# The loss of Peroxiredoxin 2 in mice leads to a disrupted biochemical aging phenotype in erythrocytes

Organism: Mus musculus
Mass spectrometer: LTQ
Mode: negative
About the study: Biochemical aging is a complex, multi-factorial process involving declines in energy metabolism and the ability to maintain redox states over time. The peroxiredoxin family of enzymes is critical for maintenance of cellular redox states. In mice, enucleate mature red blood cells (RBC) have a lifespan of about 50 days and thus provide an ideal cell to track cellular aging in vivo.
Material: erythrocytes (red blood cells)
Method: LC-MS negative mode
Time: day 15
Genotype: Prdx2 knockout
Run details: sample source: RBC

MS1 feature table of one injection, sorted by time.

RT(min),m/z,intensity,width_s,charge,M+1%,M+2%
6.51,368.4,1.3e3,4,-,-,-
6.51,517.2,1.2e3,3,-,-,-
6.52,440.1,1.2e3,5,-,-,-
6.52,347.0,1.1e3,5,-,-,-
6.52,394.6,1.1e3,10,-,-,-
6.52,474.5,1.0e3,3,-,-,-
6.52,336.5,9.3e2,4,-,-,-
6.53,204.1,1.6e3,12,-,-,-
6.53,381.4,1.4e3,7,-,-,-
6.53,444.0,1.1e3,4,-,-,-
6.53,417.5,9.9e2,3,-,-,-
6.53,544.3,9.4e2,2,-,-,-
6.53,406.6,9.4e2,6,-,-,-
6.53,433.2,9.3e2,3,-,-,-
6.53,431.1,1.3e3,5,-,-,-
6.53,374.2,9.7e2,3,-,-,-
6.54,350.5,2.4e3,6,-,-,-
6.54,352.2,1.4e3,2,-,-,-
6.54,381.0,1.4e3,4,-,-,-
6.55,378.2,2.4e3,3,-,-,-
6.55,234.2,1.3e3,6,-,-,-
6.55,480.5,1.3e3,3,-,-,-
6.55,456.5,1.2e3,2,-,-,-
6.55,296.4,1.1e3,5,-,-,-
6.55,520.5,1.0e3,2,-,-,-
6.55,237.0,1.7e3,5,-,-,-
6.55,476.6,1.2e3,4,-,-,-
6.55,452.6,1.2e3,3,-,-,-
6.55,276.3,1.1e3,3,-,-,-
6.55,484.4,9.6e2,4,-,-,-
6.56,351.2,3.9e3,8,-,-,-
6.56,246.0,3.5e3,25,-,-,-
6.56,329.7,1.5e3,8,-,-,-
6.57,273.0,2.2e3,3,-,-,-
6.57,445.6,1.2e3,2,-,-,-
6.58,250.4,3.0e3,6,-,-,-
6.58,402.3,9.3e2,5,-,-,-
6.58,379.3,1.8e3,10,-,-,-
6.58,266.2,1.2e3,5,-,-,-
6.58,240.1,9.8e2,5,-,-,-
6.59,251.2,1.9e3,8,-,-,-
6.59,265.2,1.4e3,11,-,-,-
6.60,120.3,4.6e3,15,-,-,-
6.60,363.2,2.7e3,12,-,-,-
6.60,288.1,1.5e3,11,-,-,-
6.61,258.2,1.2e3,3,-,-,-
6.61,290.1,1.1e3,6,-,-,-
6.61,306.8,9.8e2,1,-,-,-
6.61,282.6,2.7e3,8,-,-,-
6.61,545.1,1.0e3,3,-,-,-
6.61,324.6,9.0e2,3,-,-,-
6.62,259.1,2.4e3,10,-,-,-
6.63,532.7,8.9e2,3,-,-,-
6.64,274.2,1.6e3,4,-,-,-
6.64,373.1,9.8e2,5,-,-,-
6.64,224.4,1.8e3,2,-,-,-
6.65,258.7,2.5e3,4,-,-,-
6.67,260.6,1.0e3,4,-,-,-
6.67,344.9,9.1e2,5,-,-,-
6.72,228.4,3.3e3,11,-,-,-
6.73,310.4,9.2e2,5,-,-,-
6.73,350.0,1.3e3,4,-,-,-
6.73,240.2,1.2e3,4,-,-,-
6.73,372.0,1.0e3,1,-,-,-
6.74,315.3,1.6e3,2,-,-,-
6.75,266.4,9.6e2,9,-,-,-
6.77,272.3,1.0e3,3,-,-,-
6.78,282.5,2.2e3,5,-,-,-
6.78,274.9,1.9e3,8,-,-,-
6.78,350.4,1.5e3,4,-,-,-
6.78,379.7,9.3e2,11,-,-,-
6.81,352.7,1.3e3,2,-,-,-
6.81,298.3,1.0e3,2,-,-,-
6.84,406.9,1.0e3,3,1,38,-
6.85,280.4,9.5e2,9,-,-,-
6.85,315.1,9.1e2,7,-,-,-
6.85,332.7,9.0e2,14,-,-,-
6.86,258.8,2.0e3,16,-,-,-
6.87,274.3,1.5e3,3,-,-,-
6.89,372.4,1.2e3,8,-,-,-
6.89,262.4,9.6e2,9,-,-,-
6.90,258.5,1.6e3,3,-,-,-
6.91,315.5,1.2e3,10,-,-,-
6.91,352.3,1.0e3,4,-,-,-
6.91,274.1,9.2e2,6,-,-,-
6.93,329.0,1.6e3,7,-,-,-
6.93,372.8,1.1e3,8,-,-,-
6.95,350.5,1.5e3,10,-,-,-
6.95,302.2,1.5e3,6,-,-,-
6.95,338.4,8.9e2,5,-,-,-
6.97,314.3,1.1e3,11,-,-,-
6.97,379.2,9.1e2,5,-,-,-
6.99,274.5,1.1e3,5,-,-,-
7.03,363.1,1.6e3,7,-,-,-
7.03,222.3,2.3e3,6,-,-,-
7.06,363.3,1.2e3,4,-,-,-
7.06,313.2,9.9e2,6,-,-,-
7.06,326.8,9.7e2,4,-,-,-
7.06,299.2,1.1e3,6,-,-,-
7.09,315.9,1.4e3,5,-,-,-
7.09,263.0,9.3e2,8,-,-,-
7.09,272.2,9.4e2,4,-,-,-
7.10,272.7,1.0e3,9,-,-,-
7.10,315.1,1.0e3,18,-,-,-
7.10,240.3,9.1e2,3,-,-,-
7.11,251.4,1.3e3,4,-,-,-
7.11,294.9,1.1e3,6,-,-,-
7.11,339.3,9.5e2,4,-,-,-
7.11,409.0,9.1e2,2,-,-,-
7.12,311.0,1.0e3,4,-,-,-
7.14,222.5,2.1e3,7,-,-,-
7.16,298.4,1.2e3,4,-,-,-
7.18,372.9,1.2e3,6,-,-,-
7.20,240.4,1.3e3,3,-,-,-
7.22,302.4,9.4e2,14,-,-,-
7.24,314.2,1.0e3,6,-,-,-
7.26,222.3,1.9e3,7,-,-,-
7.26,295.3,9.4e2,3,-,-,-
7.27,329.6,1.2e3,2,-,-,-
7.29,260.0,1.0e3,5,-,-,-
7.30,282.3,1.2e3,11,-,-,-
7.31,274.4,1.2e3,13,-,-,-
7.32,244.6,1.7e3,3,-,-,-
7.32,295.1,1.0e3,2,-,-,-
7.34,328.8,1.4e3,3,-,-,-
7.36,102.3,8.9e3,3,-,-,-
7.36,266.6,1.2e3,6,-,-,-
7.36,224.1,1.1e3,13,-,-,-
7.38,365.2,1.1e3,9,-,-,-
7.38,328.3,9.3e2,3,-,-,-
7.38,248.1,9.2e2,6,-,-,-
7.39,258.3,1.4e3,1,-,-,-
7.40,236.2,9.8e2,2,-,-,-
7.41,303.3,1.1e3,4,-,-,-
7.41,266.2,1.0e3,2,-,-,-
7.42,260.2,1.4e3,6,-,-,-
7.43,288.2,1.1e3,4,-,-,-
7.44,272.8,9.5e2,5,-,-,-
7.44,350.1,8.9e2,5,-,-,-
7.45,363.2,1.0e3,17,-,-,-
